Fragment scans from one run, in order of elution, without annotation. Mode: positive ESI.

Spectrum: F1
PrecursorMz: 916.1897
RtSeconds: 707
Mz: [508.2610, 644.2383, 509.2726, 510.2780, 226.9525, 645.2464, 645.2178, 646.2593, 294.9333, 158.9626, 508.0074, 509.2252, 511.2591, 508.1291, 646.2266, 506.2498, 508.0716, 712.2262, 514.5163, 644.5878, 327.0686, 576.2426, 645.5461, 122.9148, 146.9840]
relInt: [100, 30, 24, 22, 14, 12, 11, 8, 7, 6, 5, 5, 5, 5, 5, 5, 4, 4, 4, 3, 3, 3, 3, 3, 3]

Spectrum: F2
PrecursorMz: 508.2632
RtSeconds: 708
Mz: [508.2617, 506.2523, 490.2426, 120.0032]
relInt: [100, 1, 1, 1]

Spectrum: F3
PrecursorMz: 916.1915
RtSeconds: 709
Mz: [508.2613, 509.2658, 644.2408, 510.2795, 226.9541, 646.2348, 645.2473, 508.1794, 511.2780, 158.9690, 712.2343, 509.1544, 647.2743, 511.2391, 270.9695, 256.9738, 508.0929, 713.2147, 257.0646, 576.2261, 715.2817, 712.1846, 506.2325, 284.0865]
relInt: [100, 41, 32, 19, 12, 10, 10, 7, 7, 5, 4, 4, 4, 3, 3, 3, 3, 3, 3, 3, 3, 3, 3, 3]

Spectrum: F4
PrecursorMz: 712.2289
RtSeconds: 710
Mz: [508.2639, 509.2709, 510.2798, 644.2369, 508.1408, 644.5977, 511.2813, 646.2595]
relInt: [100, 32, 16, 5, 4, 3, 3, 3]

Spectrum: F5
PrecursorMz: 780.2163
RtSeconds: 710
Mz: [508.2653, 509.2639, 510.2759, 644.2328, 644.6030, 510.2001, 508.1041, 511.2672, 645.2399, 511.2233, 437.1902, 146.9727, 226.9496, 511.3019, 312.0393, 158.9647]
relInt: [100, 31, 21, 12, 4, 4, 4, 3, 3, 3, 3, 2, 2, 2, 2, 2]

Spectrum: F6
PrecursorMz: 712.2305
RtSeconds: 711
Mz: [508.2628, 509.2643, 510.2767, 644.2446, 511.2858, 508.1519, 646.2566, 645.2496, 506.2299]
relInt: [100, 36, 15, 8, 6, 4, 3, 2, 2]

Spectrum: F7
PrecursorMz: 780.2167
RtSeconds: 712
Mz: [508.2667, 509.2695, 510.2788, 644.2390, 645.2536, 508.0989, 510.1968, 511.2654, 644.5995, 226.9516, 646.2850, 645.2158, 644.1406, 506.2594]
relInt: [100, 26, 16, 8, 5, 4, 4, 4, 3, 3, 2, 2, 2, 2]

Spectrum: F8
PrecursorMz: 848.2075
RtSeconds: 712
Mz: [508.2670, 509.2707, 644.2322, 510.2857, 508.1707, 646.2641, 645.2402, 511.2787, 226.9456, 509.1794, 508.0795, 510.2024, 146.9840, 421.2349, 506.2727, 507.8957, 645.1249, 712.2277]
relInt: [100, 27, 21, 13, 12, 6, 4, 3, 3, 3, 2, 2, 2, 2, 2, 2, 2, 2]

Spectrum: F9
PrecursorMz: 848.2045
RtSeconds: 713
Mz: [508.2652, 509.2676, 644.2420, 510.2734, 646.2484, 645.2413, 510.2318, 200.9498, 511.2826, 576.2475, 511.2310, 226.9557, 506.2278, 647.2530]
relInt: [100, 28, 23, 16, 6, 5, 5, 3, 3, 3, 3, 2, 2, 2]

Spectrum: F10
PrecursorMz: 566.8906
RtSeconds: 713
Mz: [226.9512, 158.9633, 508.2687, 508.2363, 496.3041, 299.1220, 160.0370, 509.2689, 158.9105, 325.0211]
relInt: [100, 66, 29, 21, 11, 7, 6, 6, 6, 6]

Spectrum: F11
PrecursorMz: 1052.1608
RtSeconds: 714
Mz: [508.2661, 644.2393, 645.2552, 510.2766, 646.2556, 509.2523, 508.1618, 226.9564, 645.2125, 644.1633, 712.2273, 704.1940, 315.0019, 439.2744, 362.9275, 646.2065]
relInt: [100, 48, 20, 20, 19, 18, 17, 16, 13, 12, 8, 6, 6, 6, 6, 5]

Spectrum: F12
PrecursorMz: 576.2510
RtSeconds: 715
Mz: [508.2624, 509.2676, 510.2747, 511.2848]
relInt: [100, 27, 14, 2]

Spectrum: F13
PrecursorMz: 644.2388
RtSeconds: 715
Mz: [508.2631, 509.2681, 510.2732, 511.2859]
relInt: [100, 28, 12, 4]

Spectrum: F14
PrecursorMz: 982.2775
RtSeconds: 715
Mz: [299.0599, 239.0939, 355.0672, 359.0270, 429.0866, 167.0545, 225.0414, 508.2638, 300.0630, 644.2300, 356.0715, 415.0349, 360.0316, 301.0579, 240.0929, 503.1089, 430.0775, 509.2639, 361.0203, 357.0634, 281.0496, 505.1067, 344.9731, 241.0915, 285.0140, 416.0393, 221.0828, 149.0467]
relInt: [100, 93, 76, 69, 53, 48, 46, 43, 33, 28, 27, 26, 23, 22, 22, 21, 20, 19, 17, 17, 13, 13, 12, 12, 11, 10, 10, 10]

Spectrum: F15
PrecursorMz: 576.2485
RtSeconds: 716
Mz: [508.2608, 509.2645, 510.2744, 511.2827]
relInt: [100, 31, 17, 2]

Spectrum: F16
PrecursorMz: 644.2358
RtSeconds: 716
Mz: [508.2609, 509.2649, 510.2763]
relInt: [100, 26, 17]

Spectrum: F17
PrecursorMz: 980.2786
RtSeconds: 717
Mz: [299.0587, 239.0934, 355.0680, 359.0264, 429.0829, 167.0561, 225.0443, 300.0609, 240.0934, 356.0691, 508.2577, 415.0366, 295.1046, 360.0311, 301.0583, 430.0874, 503.1018, 357.0664, 361.0261, 221.0796, 644.2433, 373.0739, 149.0443, 281.0522, 416.0387, 418.9920, 431.0915, 504.1099]
relInt: [100, 93, 82, 67, 64, 50, 45, 30, 29, 27, 26, 24, 21, 20, 20, 20, 19, 14, 14, 14, 13, 12, 11, 11, 10, 10, 9, 9]

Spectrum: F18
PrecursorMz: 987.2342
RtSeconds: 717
Mz: [985.2368, 987.2337, 508.2620, 299.0635, 644.2388, 509.2680, 239.0903, 431.0852, 167.0539, 357.0744, 361.0242, 301.0598, 645.2438, 240.0966, 356.0689, 225.0434, 432.0769, 300.0668, 510.2615, 355.0688, 359.0272, 360.0178, 281.0492, 646.2464, 415.0296, 358.0565, 985.0391, 241.0850]
relInt: [100, 78, 40, 20, 17, 13, 13, 13, 11, 11, 10, 10, 9, 9, 8, 7, 7, 7, 7, 7, 7, 6, 6, 6, 5, 5, 5, 5]

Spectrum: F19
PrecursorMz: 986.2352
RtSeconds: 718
Mz: [986.2318, 508.2628, 299.0596, 239.0926, 359.0215, 644.2437, 167.0527, 301.0545, 360.0278, 357.0639, 356.0616, 355.0660, 300.0648, 361.0215, 431.0880, 241.0902, 430.0834, 505.1032, 429.0736, 225.0410, 510.2759, 240.0950, 226.0462, 509.2563, 416.0343, 415.0344, 417.0280, 504.1100]
relInt: [100, 40, 37, 28, 28, 25, 21, 21, 21, 20, 18, 18, 17, 15, 14, 13, 13, 13, 13, 13, 12, 10, 10, 10, 9, 9, 9, 9]

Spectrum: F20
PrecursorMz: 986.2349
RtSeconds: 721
Mz: [986.2299, 508.2623, 299.0606, 239.0923, 355.0663, 300.0616, 301.0588, 644.2380, 356.0669, 359.0261, 361.0295, 167.0542, 431.0875, 360.0265, 225.0431, 357.0636, 241.0921, 429.0831, 430.0797, 240.0914, 505.1075, 417.0390, 509.2636, 227.0380, 415.0327, 302.0540, 295.1014, 358.0593]
relInt: [100, 63, 58, 46, 41, 37, 37, 29, 29, 28, 24, 22, 22, 21, 21, 20, 18, 18, 16, 15, 14, 13, 13, 12, 11, 9, 9, 8]

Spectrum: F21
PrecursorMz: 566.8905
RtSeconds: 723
Mz: [226.9513, 158.9649, 508.2687, 509.2780, 510.2823, 389.0600, 506.2450, 508.1624, 510.2428, 284.3112, 429.2971, 362.9436]
relInt: [100, 77, 36, 10, 6, 5, 5, 4, 4, 4, 3, 3]

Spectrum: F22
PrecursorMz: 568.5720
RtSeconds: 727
Mz: [568.5740, 226.9493, 158.9641, 508.2605, 509.2593, 510.2654, 566.5338, 508.1772, 227.9613, 163.0087, 162.0493, 228.9611, 566.4933, 312.3120, 453.2635]
relInt: [100, 74, 64, 57, 23, 14, 10, 8, 7, 5, 5, 4, 4, 4, 3]

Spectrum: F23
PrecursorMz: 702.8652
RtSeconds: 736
Mz: [226.9517, 158.9651, 184.0739, 362.9245, 294.9410, 430.9113, 164.9183, 227.9520]
relInt: [100, 22, 22, 11, 4, 3, 3, 3]

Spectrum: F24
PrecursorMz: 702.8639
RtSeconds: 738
Mz: [226.9521, 184.0730, 158.9650, 362.9238, 227.9536, 164.9183, 294.9406, 430.9097, 185.0714, 294.9103, 228.9437]
relInt: [100, 54, 21, 14, 5, 5, 4, 3, 3, 3, 2]

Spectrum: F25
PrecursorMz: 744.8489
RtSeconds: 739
Mz: [200.9522, 184.0715, 226.9543, 336.9182, 404.9240, 146.9815, 270.9684, 158.9622, 338.9298, 246.9438, 378.9211, 256.8929, 185.0823, 191.0823, 201.9603, 336.8728, 306.8976, 333.8861, 264.2474, 280.8899, 537.4714, 508.2766, 125.0092, 202.9642, 742.6036, 421.2379, 684.4783, 683.3633]
relInt: [100, 67, 34, 26, 17, 16, 9, 9, 7, 6, 6, 6, 6, 6, 6, 5, 5, 5, 5, 5, 5, 5, 4, 4, 4, 4, 4, 4]

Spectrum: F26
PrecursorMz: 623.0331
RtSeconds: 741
Mz: [540.0078, 623.0305, 477.9888, 558.0216, 455.9870, 393.9703, 475.9959, 541.0070, 413.9785, 331.9595, 457.9765, 351.9599, 353.9504, 539.9185, 391.9753, 331.9322, 415.9473, 415.9724, 475.9428, 351.9317, 558.9858, 333.9510, 478.9682, 247.9255, 226.9826, 158.9585, 188.0021, 395.9654]
relInt: [100, 82, 40, 29, 27, 22, 17, 14, 14, 12, 8, 8, 8, 8, 8, 8, 8, 7, 7, 6, 6, 6, 5, 5, 5, 5, 5, 5]

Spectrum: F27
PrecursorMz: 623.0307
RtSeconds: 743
Mz: [623.0325, 540.0065, 477.9924, 558.0152, 393.9719, 475.9879, 455.9894, 415.9744, 413.9792, 331.9538, 541.0056, 291.9347, 457.9830, 349.9675, 373.9708, 351.9532, 267.9466, 269.9398, 329.9535, 371.9702, 289.9439, 352.9341, 288.9348, 309.9528, 478.9933, 494.0103, 204.9746, 539.8529]
relInt: [100, 88, 39, 35, 23, 19, 18, 16, 13, 13, 11, 7, 7, 6, 6, 6, 6, 5, 5, 5, 5, 5, 4, 4, 4, 4, 4, 4]

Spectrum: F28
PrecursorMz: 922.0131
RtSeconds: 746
Mz: [922.0170, 158.9576, 226.9562, 301.1267, 644.0150, 337.2015, 863.7468, 505.8423, 636.0158, 337.2734]
relInt: [100, 8, 7, 7, 5, 5, 5, 5, 4, 4]

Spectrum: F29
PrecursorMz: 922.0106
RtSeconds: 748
Mz: [922.0099, 301.1445, 337.2604, 166.1324, 314.0845, 283.0301, 175.1465, 271.1600, 493.1990, 136.0628, 242.1812]
relInt: [100, 14, 8, 7, 7, 6, 5, 5, 5, 5, 5]

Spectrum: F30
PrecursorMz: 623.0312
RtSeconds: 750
Mz: [540.0074, 623.0305, 558.0175, 477.9910, 393.9695, 475.9957, 455.9882, 415.9659, 413.9803, 331.9554, 289.9435, 541.0045, 351.9599, 373.9608, 457.9823, 291.9329, 353.9500, 478.9867, 287.9434, 311.9495, 269.9332, 395.9667, 333.9467, 290.9229, 329.9526, 391.9693, 285.9500, 457.0013]
relInt: [100, 84, 39, 36, 24, 21, 20, 15, 13, 10, 9, 9, 7, 6, 6, 6, 6, 5, 5, 5, 5, 4, 4, 4, 4, 4, 4, 4]

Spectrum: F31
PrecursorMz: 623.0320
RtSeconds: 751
Mz: [540.0074, 623.0328, 477.9918, 558.0143, 475.9926, 393.9716, 455.9875, 413.9815, 415.9766, 331.9547, 541.0156, 351.9600, 289.9400, 329.9567, 457.9756, 352.9433, 204.9762, 287.9511, 416.9583, 539.8913, 395.9695, 269.9354, 353.9558, 309.9532, 559.0172, 373.9648, 125.9913, 290.9222]
relInt: [100, 87, 31, 29, 22, 20, 19, 15, 13, 11, 10, 7, 7, 6, 5, 5, 5, 5, 5, 5, 5, 4, 4, 4, 4, 4, 4, 4]

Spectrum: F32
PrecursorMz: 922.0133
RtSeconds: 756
Mz: [922.0126, 301.1300, 789.9794, 302.1429, 421.2430, 662.7669, 186.0802, 303.1392, 179.1107, 421.2094]
relInt: [100, 14, 5, 4, 4, 3, 3, 3, 3, 2]

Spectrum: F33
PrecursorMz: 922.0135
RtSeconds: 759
Mz: [922.0113, 301.1340, 917.8741, 677.9779, 224.0546, 665.0009, 789.9912, 719.0684, 267.9971]
relInt: [100, 12, 4, 4, 3, 3, 3, 3, 3]

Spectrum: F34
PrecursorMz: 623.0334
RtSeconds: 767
Mz: [540.0081, 623.0316, 477.9897, 558.0165, 475.9914, 455.9870, 393.9694, 415.9729, 413.9786, 331.9520, 541.0073, 457.9874, 351.9612, 289.9457, 395.9651, 478.9869, 353.9471, 559.0198, 291.9395, 287.9508, 204.9725, 333.9527, 125.9924, 311.9482, 411.9833, 290.9274, 373.9645, 269.9320]
relInt: [100, 87, 37, 33, 23, 23, 22, 15, 14, 13, 13, 10, 9, 7, 6, 5, 5, 5, 5, 5, 4, 4, 4, 4, 4, 4, 4, 4]

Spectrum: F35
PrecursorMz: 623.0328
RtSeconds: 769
Mz: [540.0060, 623.0331, 477.9890, 558.0172, 475.9935, 393.9694, 455.9854, 415.9713, 413.9757, 331.9551, 541.0108, 351.9598, 269.9407, 457.9872, 289.9425, 287.9486, 478.9901, 353.9589, 329.9597, 290.9311, 559.0256, 311.9483, 291.9337, 274.9336, 352.9429, 245.9396, 333.9479, 391.9791]
relInt: [100, 89, 40, 34, 27, 26, 21, 13, 12, 12, 12, 8, 7, 6, 6, 6, 5, 5, 5, 5, 4, 4, 4, 4, 4, 4, 4, 4]

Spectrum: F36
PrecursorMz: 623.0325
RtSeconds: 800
Mz: [540.0054, 623.0317, 477.9880, 558.0164, 393.9695, 475.9930, 455.9898, 415.9722, 413.9766, 331.9540, 541.0099, 351.9605, 457.9826, 290.9282, 289.9420, 287.9456, 373.9671, 353.9544, 478.9810, 329.9608, 395.9657, 269.9362, 125.9909, 333.9488, 559.0165, 311.9441, 204.9755, 416.9606]
relInt: [100, 94, 38, 33, 22, 21, 19, 16, 14, 13, 12, 9, 7, 7, 6, 6, 5, 5, 5, 4, 4, 4, 4, 4, 4, 4, 4, 4]

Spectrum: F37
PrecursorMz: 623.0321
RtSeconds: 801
Mz: [623.0320, 540.0049, 477.9891, 558.0171, 475.9955, 393.9700, 455.9864, 413.9768, 415.9734, 541.0066, 331.9540, 289.9423, 351.9594, 457.9883, 373.9653, 125.9921, 478.9790, 329.9566, 353.9497, 287.9463, 333.9500, 559.0200, 352.9453]
relInt: [100, 93, 39, 34, 24, 24, 20, 16, 15, 12, 12, 8, 7, 7, 6, 5, 5, 5, 4, 4, 4, 4, 4]

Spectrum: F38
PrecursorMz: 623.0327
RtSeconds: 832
Mz: [540.0062, 623.0309, 477.9891, 558.0179, 475.9928, 393.9693, 455.9859, 413.9774, 415.9720, 331.9542, 541.0070, 351.9593, 289.9417, 457.9810, 290.9271, 478.9901, 559.0189, 353.9537, 287.9465, 395.9650, 373.9621, 333.9490, 204.9733, 291.9347, 329.9583, 391.9785, 352.9407, 311.9511]
relInt: [100, 91, 43, 34, 25, 23, 22, 19, 15, 13, 12, 9, 8, 7, 6, 6, 5, 5, 5, 5, 4, 4, 4, 4, 4, 4, 3, 3]

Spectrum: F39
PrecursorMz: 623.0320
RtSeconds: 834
Mz: [540.0059, 623.0333, 477.9894, 558.0170, 393.9701, 455.9860, 475.9944, 413.9745, 415.9710, 331.9549, 541.0068, 351.9590, 289.9419, 457.9836, 478.9889, 353.9529, 291.9346, 287.9466, 373.9659, 559.0211, 333.9516, 204.9757, 290.9269, 269.9398, 395.9677, 329.9588, 248.9785, 292.9218]
relInt: [100, 95, 43, 38, 25, 23, 22, 15, 15, 12, 10, 8, 7, 6, 5, 5, 5, 5, 5, 5, 4, 4, 4, 4, 4, 4, 3, 3]

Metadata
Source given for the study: animalia
Acquired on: maXis
Preparation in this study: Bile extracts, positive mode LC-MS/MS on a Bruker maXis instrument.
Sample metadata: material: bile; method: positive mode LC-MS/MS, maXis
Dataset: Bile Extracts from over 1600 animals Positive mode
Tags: Bile Acids, Animals, Bile Salts
